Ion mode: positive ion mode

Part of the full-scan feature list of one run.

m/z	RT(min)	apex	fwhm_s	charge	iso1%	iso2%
164.076	2.42	2.4e2	3	1	13	-
240.053	2.55	5.4e2	3	1	15	-
120.082	2.56	5.2e2	4	-	-	-
311.130	2.60	1.7e2	2	-	-	-
125.027	2.73	1.9e2	3	-	-	-
392.154	3.11	2.6e2	3	1	19	-
191.040	3.21	1.8e2	3	-	-	-
188.074	3.22	4.0e2	3	1	19	-
205.102	3.22	2.1e2	3	-	-	-
207.061	3.33	1.1e3	3	-	-	-
369.115	3.33	8.4e2	3	1	24	9
817.170	3.33	2.8e2	3	1	39	23
502.991	3.33	2.6e2	4	-	-	-
498.173	3.33	2.4e2	4	1	32	-
208.069	3.33	2.0e2	3	-	-	-
422.027	3.33	1.9e2	4	-	-	-
414.163	3.34	1.3e3	2	1	23	15
252.112	3.34	1.1e3	3	-	-	-
862.224	3.34	4.7e2	3	1	44	-
202.130	3.34	4.1e2	3	1	18	-
130.068	3.34	4.1e2	3	1	14	-
381.148	3.34	1.9e2	3	-	-	-
207.069	3.42	2.7e2	2	1	16	-
295.135	3.59	2.3e2	3	-	-	-
277.171	3.61	2.9e2	3	-	-	-
407.109	3.70	2.7e2	3	-	-	-
773.213	3.72	4.1e2	3	1	40	-
741.223	3.73	2.1e3	3	1	34	11
595.168	3.73	4.6e2	3	-	-	-
433.119	3.73	3.3e2	3	-	-	-
225.077	3.82	1.2e3	2	-	-	-
208.077	3.82	4.0e2	3	-	-	-
664.109	3.82	4.0e2	3	-	-	-
635.156	3.82	3.6e2	3	1	33	12
440.044	3.82	3.5e2	3	-	-	-
386.124	3.82	3.3e2	4	-	-	-
665.117	3.82	3.1e2	3	-	-	-
827.167	3.82	3.1e2	3	1	37	-
404.158	3.82	2.8e2	3	1	23	-
607.143	3.82	2.8e2	3	-	-	-
441.050	3.82	2.7e2	3	-	-	-
795.231	3.82	2.7e2	3	-	-	-
790.272	3.82	2.4e2	3	1	44	-
387.134	3.82	2.4e2	3	-	-	-
226.086	3.82	2.2e2	3	-	-	-
224.074	3.82	2.0e2	3	-	-	-
425.089	3.82	1.8e2	3	-	-	-
919.118	3.84	2.6e2	3	-	-	-
399.125	3.86	8.7e2	3	1	22	9
237.073	3.86	6.9e2	4	1	15	8
160.080	3.86	4.2e2	4	1	17	-
532.999	3.86	2.1e2	3	-	-	-
757.216	3.88	2.6e2	3	1	34	-
193.131	3.91	4.0e2	3	-	-	-
524.140	3.93	2.0e2	2	1	19	-
741.224	3.96	1.9e2	3	-	-	-
757.218	3.97	2.6e3	3	1	36	13
207.070	3.97	4.8e2	3	1	15	-
404.158	3.97	3.3e2	3	-	-	-
225.081	3.97	2.8e2	4	-	-	-
207.143	4.01	3.5e2	3	1	19	-
757.213	4.09	1.8e2	3	-	-	-
1343.346	4.15	8.5e2	4	1	71	30
172.102	4.16	1.8e2	3	-	-	-
595.165	4.25	1.2e3	3	1	31	8
236.186	4.34	6.1e2	2	-	-	-
237.075	4.44	3.4e2	3	1	15	-
399.127	4.44	3.3e2	4	-	-	-
160.081	4.45	3.3e2	4	1	13	-
799.339	4.46	1.8e2	4	-	-	-
579.170	4.59	2.4e3	4	1	34	9
433.114	4.59	1.3e3	3	1	21	-
503.193	4.64	1.8e2	3	-	-	-
441.139	4.79	3.9e2	4	1	23	-
436.186	4.79	3.3e2	3	1	22	-
503.121	4.86	2.3e2	3	1	26	-
527.175	4.86	2.2e2	3	-	-	-
392.047	4.86	1.7e2	5	-	-	-
207.055	4.87	1.7e3	2	-	-	-
1075.157	4.87	1.3e3	3	1	50	29
340.081	4.87	8.4e2	3	-	-	-
1415.235	4.87	6.7e2	3	1	66	39
698.192	4.87	5.3e2	3	1	33	-
341.089	4.87	5.1e2	4	1	23	-
323.081	4.87	4.1e2	3	-	-	-
358.118	4.87	3.7e2	3	-	-	-
705.126	4.87	3.1e2	4	1	34	-
703.145	4.87	2.8e2	4	1	37	-
734.075	4.87	2.4e2	4	-	-	-
681.163	4.87	1.9e2	3	-	-	-
1385.279	4.87	1.9e2	3	1	64	-
647.122	4.88	1.6e3	4	1	34	12
735.084	4.88	7.5e2	4	1	35	29
208.077	4.88	6.3e2	4	1	21	-
1045.196	4.88	5.4e2	3	1	47	20
207.418	4.88	4.6e2	3	-	-	-
207.486	4.88	3.6e2	3	-	-	-
1074.151	4.88	3.5e2	4	-	-	-
225.081	4.88	3.3e2	4	1	15	-
175.044	4.88	3.0e2	3	1	19	-
325.061	4.88	2.4e2	4	-	-	-
679.146	4.88	2.1e2	3	-	-	-
512.210	4.88	2.1e2	3	1	35	-
517.136	4.88	1.8e2	3	1	31	-
735.082	4.96	5.0e2	3	1	36	-
358.117	4.96	5.0e2	4	-	-	-
435.028	4.96	3.2e2	4	-	-	-
734.076	4.96	2.7e2	3	-	-	-
341.089	4.96	2.3e2	4	-	-	-
395.010	4.96	2.4e2	4	1	22	-
436.031	4.96	2.0e2	4	-	-	-
222.104	5.19	2.2e2	3	-	-	-
575.175	5.42	1.7e3	4	1	31	8
592.178	5.42	2.3e2	4	1	51	19
519.116	5.46	2.4e2	4	1	32	11
369.120	5.74	6.0e2	5	1	22	6
809.320	5.76	2.6e2	5	1	46	17
875.278	5.89	5.0e2	5	1	35	32
237.121	5.89	2.9e2	5	-	-	-
238.118	5.89	2.1e2	5	-	-	-
236.114	5.89	1.4e3	4	-	-	-
398.168	5.89	1.2e3	5	1	24	13
451.079	5.89	5.3e2	7	1	30	18
532.045	5.89	3.7e2	6	1	29	49
138.132	5.89	3.2e2	5	1	14	-
422.129	5.89	1.8e2	6	1	30	13
218.109	5.92	2.0e2	5	-	-	-
158.966	8.55	3.0e2	373	-	-	-
387.181	8.96	1.6e3	14	1	32	-
404.211	8.96	3.3e2	6	1	24	-
418.226	8.96	3.3e2	28	-	-	-
105.073	8.96	2.1e2	9	-	-	-
790.378	8.96	1.9e2	5	1	44	15
484.388	12.20	1.8e2	27	1	30	-
270.284	14.86	2.3e2	10	-	-	-
282.282	14.92	4.6e2	10	-	-	-
478.441	15.02	1.8e2	54	1	50	-
620.262	15.04	4.1e2	8	-	-	-
621.270	15.07	9.4e2	8	1	39	13
466.440	15.08	2.1e2	30	-	-	-
182.970	15.17	2.0e2	28	-	-	-
111.019	15.21	9.4e2	131	-	-	-
112.019	15.21	5.3e2	60	-	-	-
139.993	15.21	3.2e2	59	-	-	-
143.966	15.23	2.0e2	55	-	-	-
468.448	15.24	2.2e2	7	-	-	-
504.456	15.24	1.9e2	67	-	-	-
480.454	15.25	2.7e2	109	-	-	-
566.561	15.25	1.7e2	26	-	-	-
100.512	15.26	3.1e2	48	-	-	-
538.533	15.27	2.0e2	25	1	51	-
528.431	15.28	1.9e2	27	-	-	-
184.991	15.29	3.1e2	82	1	11	-
111.525	15.29	2.1e2	48	-	-	-
371.105	15.31	5.9e2	6	1	39	29
593.278	15.31	2.1e2	6	1	46	-
568.196	15.31	2.1e2	6	1	55	42
554.179	15.32	2.9e2	6	1	58	-
482.467	15.33	2.9e2	25	-	-	-
468.453	15.33	2.3e2	33	-	-	-
182.972	15.33	2.0e2	38	-	-	-
538.537	15.34	2.3e2	4	-	-	-
494.471	15.36	3.1e2	105	-	-	-
492.456	15.39	2.5e2	96	-	-	-
574.537	15.42	1.8e2	5	-	-	-
558.501	15.42	1.7e2	25	-	-	-
506.472	15.43	3.1e2	92	1	51	-
521.490	15.43	1.7e2	17	-	-	-
518.472	15.48	2.3e2	45	-	-	-
520.486	15.49	3.4e2	165	-	-	-
580.578	15.49	2.1e2	6	-	-	-
484.385	15.49	1.7e2	6	-	-	-
608.610	15.50	1.9e2	9	-	-	-
496.485	15.52	3.3e2	73	-	-	-
466.432	15.52	2.0e2	5	-	-	-
606.591	15.53	2.1e2	28	-	-	-
632.602	15.53	1.7e2	4	-	-	-
532.487	15.54	2.5e2	47	-	-	-
468.453	15.54	2.2e2	8	-	-	-
508.485	15.55	3.7e2	168	-	-	-
547.504	15.57	1.7e2	26	-	-	-
525.520	15.58	1.9e2	40	-	-	-
484.488	15.58	1.8e2	57	-	-	-
591.538	15.58	2.1e2	6	-	-	-
544.484	15.58	1.8e2	111	-	-	-
537.519	15.61	2.2e2	41	-	-	-
512.517	15.62	2.2e2	82	-	-	-
509.488	15.62	1.8e2	21	-	-	-
614.521	15.65	2.5e2	5	-	-	-
932.626	15.68	4.5e2	17	-	-	-
522.502	15.68	4.0e2	107	-	-	-
586.526	15.68	1.9e2	15	-	-	-
546.502	15.69	2.9e2	58	-	-	-
482.465	15.69	2.8e2	10	1	37	-
498.502	15.70	2.2e2	75	-	-	-
466.435	15.70	2.0e2	29	-	-	-
524.517	15.72	4.0e2	81	-	-	-
526.533	15.72	2.4e2	71	-	-	-
933.631	15.72	2.4e2	19	-	-	-
511.504	15.72	1.7e2	18	-	-	-
523.502	15.73	2.3e2	53	-	-	-
535.500	15.73	2.0e2	76	-	-	-
478.440	15.73	1.8e2	25	-	-	-
530.468	15.73	1.7e2	97	-	-	-
551.532	15.74	2.4e2	47	-	-	-
558.501	15.74	1.9e2	54	-	-	-
509.489	15.75	1.9e2	13	-	-	-
577.550	15.77	1.9e2	6	-	-	-
556.474	15.77	1.8e2	18	-	-	-
454.410	15.78	2.2e2	4	-	-	-
534.501	15.79	3.6e2	161	-	-	-
395.225	15.79	2.5e2	6	1	33	60
510.501	15.80	3.5e2	63	-	-	-
478.437	15.80	1.8e2	13	-	-	-
562.534	15.80	3.7e2	73	-	-	-
540.548	15.80	2.9e2	65	1	42	-
482.469	15.80	2.6e2	5	-	-	-
536.517	15.81	4.4e2	155	-	-	-
538.532	15.81	3.9e2	74	-	-	-
548.517	15.81	3.9e2	128	-	-	-
560.516	15.81	2.9e2	144	-	-	-
565.550	15.81	2.4e2	41	-	-	-
608.607	15.81	2.3e2	33	-	-	-
408.932	15.81	1.9e2	7	1	26	57
634.624	15.81	1.9e2	26	-	-	-
628.573	15.81	1.7e2	18	-	-	-
574.531	15.82	2.9e2	77	1	55	-
614.528	15.82	2.9e2	26	-	-	-
547.499	15.82	1.8e2	10	-	-	-
589.545	15.82	1.8e2	37	-	-	-
550.533	15.83	4.1e2	92	-	-	-
552.546	15.83	3.9e2	127	-	-	-
586.524	15.83	2.2e2	16	-	-	-
495.472	15.83	1.7e2	53	-	-	-
588.547	15.84	2.7e2	85	-	-	-
563.532	15.84	2.2e2	53	-	-	-
525.514	15.84	2.0e2	11	-	-	-
521.486	15.84	1.9e2	35	-	-	-
624.632	15.84	1.7e2	4	-	-	-
564.547	15.85	4.2e2	147	-	-	-
561.516	15.85	1.9e2	56	-	-	-
531.424	15.86	3.2e2	6	-	-	-
572.491	15.86	2.8e2	6	-	-	-
594.592	15.86	2.6e2	34	-	-	-
554.558	15.87	2.7e2	4	1	44	-
454.406	15.87	2.3e2	3	-	-	-
539.534	15.87	2.0e2	46	-	-	-
549.517	15.89	2.2e2	10	-	-	-
518.469	15.89	2.2e2	46	-	-	-
576.547	15.91	3.4e2	94	-	-	-
553.548	15.91	1.8e2	22	-	-	-
567.561	15.92	1.7e2	3	-	-	-
578.562	15.93	3.8e2	145	-	-	-
532.481	15.93	2.7e2	115	-	-	-
540.543	15.94	2.8e2	7	-	-	-
612.547	15.95	1.8e2	6	-	-	-
580.577	15.96	3.3e2	83	-	-	-
622.621	15.96	2.1e2	21	-	-	-
646.624	15.96	1.9e2	14	-	-	-
634.622	15.97	2.1e2	50	-	-	-
572.518	15.97	2.0e2	7	-	-	-
504.452	15.97	1.8e2	50	-	-	-
284.300	15.98	2.5e2	7	1	25	-
650.652	15.98	1.7e2	39	-	-	-
584.512	15.99	1.7e2	7	-	-	-
642.576	16.00	1.8e2	20	-	-	-
482.469	16.01	2.1e2	13	-	-	-
579.567	16.01	2.0e2	16	-	-	-
531.445	16.01	1.9e2	6	-	-	-
596.610	16.01	1.8e2	15	-	-	-
577.551	16.02	1.9e2	5	-	-	-
567.563	16.02	1.8e2	49	-	-	-
495.466	16.02	1.7e2	22	-	-	-
570.479	16.02	2.5e2	53	-	-	-
605.570	16.02	1.7e2	9	-	-	-
310.313	16.03	6.6e2	5	1	27	-
528.423	16.04	2.5e2	21	-	-	-
612.535	16.04	1.8e2	14	-	-	-
566.563	16.05	3.7e2	89	-	-	-
602.563	16.05	2.6e2	66	-	-	-
630.590	16.06	1.8e2	59	-	-	-
644.606	16.07	1.9e2	47	1	40	-
573.411	16.07	1.7e2	9	-	-	-
554.563	16.08	2.8e2	16	1	41	-
523.499	16.08	1.9e2	13	-	-	-
586.524	16.08	2.2e2	7	-	-	-
591.563	16.10	2.2e2	9	-	-	-
579.560	16.10	2.1e2	22	-	-	-
593.580	16.10	2.0e2	63	-	-	-
618.593	16.11	2.5e2	53	-	-	-
496.481	16.11	2.4e2	25	-	-	-
547.490	16.11	1.9e2	24	-	-	-
521.479	16.11	1.9e2	6	-	-	-
507.468	16.11	1.7e2	53	-	-	-
445.331	16.11	1.7e2	5	-	-	-
529.433	16.12	1.9e2	30	-	-	-
510.499	16.13	2.8e2	11	-	-	-
551.526	16.13	1.9e2	5	-	-	-
553.550	16.13	1.7e2	20	-	-	-
716.568	16.14	2.3e2	9	1	55	27
685.528	16.14	2.2e2	15	-	-	-
616.578	16.14	2.1e2	42	-	-	-
577.545	16.14	2.0e2	6	-	-	-
568.576	16.15	2.7e2	45	-	-	-
600.537	16.15	2.3e2	4	-	-	-
546.498	16.16	2.4e2	44	-	-	-
561.508	16.16	1.8e2	15	-	-	-
336.328	16.18	2.1e2	5	1	27	-
586.531	16.18	1.7e2	7	-	-	-
554.560	16.19	2.7e2	21	-	-	-
591.553	16.20	2.0e2	11	-	-	-
600.548	16.20	1.7e2	5	-	-	-
521.480	16.22	1.7e2	15	-	-	-
646.614	16.23	1.8e2	7	-	-	-
618.594	16.24	2.4e2	10	-	-	-
622.625	16.24	2.1e2	5	-	-	-
565.540	16.24	2.0e2	4	-	-	-
604.578	16.24	2.9e2	91	-	-	-
551.520	16.24	2.1e2	3	-	-	-
572.483	16.25	2.4e2	5	-	-	-
632.607	16.25	2.2e2	47	-	-	-
628.196	16.26	6.7e2	4	1	58	48
642.214	16.26	2.1e2	4	-	-	-
697.440	16.28	1.7e2	4	-	-	-
528.422	16.29	2.5e2	25	-	-	-
540.543	16.29	2.0e2	8	-	-	-
565.550	16.29	1.8e2	7	-	-	-
622.619	16.29	2.1e2	11	-	-	-
596.607	16.30	1.8e2	18	-	-	-
607.284	16.31	5.8e3	3	-	-	-
608.297	16.31	2.6e3	4	1	26	8
1213.567	16.31	4.0e2	3	1	72	29
655.277	16.31	2.1e2	4	1	53	-
639.284	16.31	1.9e2	3	1	58	-
1212.561	16.31	1.7e2	3	-	-	-
606.284	16.32	1.3e3	5	-	-	-
586.520	16.35	1.8e2	3	-	-	-
632.602	16.35	2.0e2	6	-	-	-
565.545	16.35	1.8e2	14	-	-	-
876.661	16.35	1.7e2	7	1	63	31
482.441	16.36	2.6e2	7	-	-	-
551.527	16.36	2.0e2	7	-	-	-
573.480	16.37	1.9e2	4	-	-	-
568.580	16.38	2.4e2	28	-	-	-
832.635	16.40	3.1e2	6	1	43	24
521.481	16.42	1.8e2	26	-	-	-
468.418	16.43	2.0e2	19	-	-	-
788.608	16.44	3.9e2	6	1	55	28
510.502	16.44	2.3e2	7	-	-	-
551.529	16.44	1.8e2	15	-	-	-
572.479	16.45	2.7e2	17	-	-	-
648.637	16.45	2.0e2	75	-	-	-
542.442	16.46	1.8e2	12	-	-	-
744.583	16.46	4.4e2	6	1	49	30
589.524	16.46	1.9e2	7	-	-	-
537.515	16.46	1.7e2	6	-	-	-
560.511	16.47	2.2e2	9	-	-	-
510.498	16.47	2.2e2	17	-	-	-
445.333	16.47	1.8e2	25	-	-	-
608.610	16.48	2.3e2	5	-	-	-
628.558	16.48	1.9e2	15	-	-	-
482.436	16.49	2.5e2	25	-	-	-
554.568	16.49	1.9e2	4	-	-	-
546.502	16.49	1.9e2	4	-	-	-
573.480	16.49	1.9e2	5	-	-	-
531.454	16.49	1.8e2	5	-	-	-
670.590	16.49	1.8e2	5	-	-	-
700.559	16.50	5.5e2	7	1	48	29
447.327	16.50	3.7e2	3	-	-	-
586.523	16.50	1.8e2	3	-	-	-
489.393	16.51	1.8e2	6	-	-	-
656.536	16.53	5.4e2	5	1	45	-
563.519	16.53	2.0e2	13	-	-	-
605.572	16.53	1.8e2	27	-	-	-
658.523	16.53	1.8e2	12	-	-	-
624.203	16.53	1.8e2	10	-	-	-
612.186	16.54	7.3e2	10	1	43	22
600.518	16.55	2.2e2	6	-	-	-
670.581	16.55	1.9e2	7	-	-	-
612.511	16.56	5.2e2	5	1	48	-
610.185	16.57	1.6e3	9	1	57	-
561.500	16.57	2.0e2	5	-	-	-
615.525	16.57	1.8e2	26	-	-	-
101.073	16.57	4.4e2	125	-	-	-
568.484	16.58	4.4e2	6	1	47	-
570.474	16.58	2.6e2	32	-	-	-
573.465	16.58	2.5e2	6	-	-	-
538.517	16.61	3.1e2	3	-	-	-
525.481	16.62	2.4e2	8	-	-	-
529.423	16.62	2.4e2	4	-	-	-
480.437	16.62	2.9e2	5	-	-	-
485.387	16.62	2.4e2	10	-	-	-
496.483	16.62	2.0e2	15	-	-	-
391.282	16.66	2.0e3	4	-	-	-
392.293	16.66	7.4e2	4	-	-	-
413.271	16.66	5.3e2	4	1	33	-
149.028	16.66	5.3e2	4	1	12	-
279.165	16.66	3.0e2	5	-	-	-
167.039	16.66	1.9e2	4	-	-	-
596.607	16.66	1.8e2	15	-	-	-
